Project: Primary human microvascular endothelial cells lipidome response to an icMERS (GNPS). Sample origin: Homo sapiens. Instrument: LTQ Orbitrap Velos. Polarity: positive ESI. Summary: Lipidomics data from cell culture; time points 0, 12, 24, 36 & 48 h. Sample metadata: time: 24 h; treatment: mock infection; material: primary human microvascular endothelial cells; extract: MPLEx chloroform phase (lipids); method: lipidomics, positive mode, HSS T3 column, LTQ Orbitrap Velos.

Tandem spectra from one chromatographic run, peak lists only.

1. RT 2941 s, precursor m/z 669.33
(295.298 0.538), (309.125 0.192), (340.116 0.205), (475.387 0.106), (585.605 0.104), (612.441 0.113), (613.374 0.401), (614.581 0.093), (624.626 0.102), (632.844 0.177), (633.802 0.124), (650.491 0.114), (651.586 1.000), (652.405 0.934)

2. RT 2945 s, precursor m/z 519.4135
(123.058 0.044), (432.506 0.048), (435.502 0.052), (461.427 0.073), (463.229 0.161), (477.380 0.043), (483.499 0.070), (501.490 1.000), (502.409 0.062)

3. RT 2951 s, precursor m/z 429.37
(165.115 0.046), (173.063 0.044), (201.139 0.289), (340.969 1.000), (341.953 0.121), (358.972 0.131), (411.405 0.044)

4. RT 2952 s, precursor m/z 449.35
(99.130 0.197), (141.106 0.583), (142.153 0.463), (143.169 0.111), (151.154 0.097), (289.153 0.250), (290.180 0.603), (291.177 0.684), (308.261 0.161), (309.242 0.281), (391.426 0.268), (413.440 0.098), (431.505 1.000), (433.051 0.503)

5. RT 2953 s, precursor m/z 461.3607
(85.121 0.365), (99.114 0.380), (113.113 0.083), (141.109 0.734), (149.009 0.098), (155.130 0.618), (289.107 1.000), (303.087 0.959), (307.182 0.319), (321.294 0.247), (443.357 0.051)

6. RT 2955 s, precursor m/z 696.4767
(184.073 0.178), (221.153 0.211), (363.171 0.363), (364.175 0.287), (419.232 0.165), (472.197 0.204), (527.256 0.308), (528.257 0.776), (536.299 0.328), (583.317 0.197), (584.321 1.000), (592.361 0.365), (640.383 0.673), (648.425 0.230)

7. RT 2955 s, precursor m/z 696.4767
(584.316 0.045), (633.548 0.043), (639.396 0.053), (640.399 0.371), (648.448 0.295), (679.400 1.000)

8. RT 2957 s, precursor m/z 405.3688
(293.290 1.000), (387.431 0.087)

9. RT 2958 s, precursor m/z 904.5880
(283.259 0.298), (284.344 0.229), (309.269 0.188), (354.423 0.210), (627.652 0.269), (719.661 0.327), (817.803 0.146), (830.579 0.170), (846.589 0.223), (869.616 0.343), (870.517 0.168), (886.735 1.000), (887.807 0.941), (895.855 0.329)

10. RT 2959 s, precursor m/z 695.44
(184.073 0.420), (185.077 0.143), (186.077 0.098), (221.153 0.212), (363.171 0.359), (419.234 0.280), (475.295 0.103), (527.254 0.501), (535.295 0.098), (583.317 1.000), (591.359 0.196), (639.379 0.932), (647.419 0.187), (695.442 0.387)

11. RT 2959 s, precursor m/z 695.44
(419.229 0.061), (475.276 0.085), (583.352 0.122), (621.440 0.055), (639.425 1.000), (647.490 0.708), (677.487 0.072)

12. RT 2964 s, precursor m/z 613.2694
(239.199 0.510), (327.285 0.529), (340.001 0.259), (556.378 0.062), (557.475 0.128), (594.587 0.252), (595.697 0.647), (596.322 1.000)
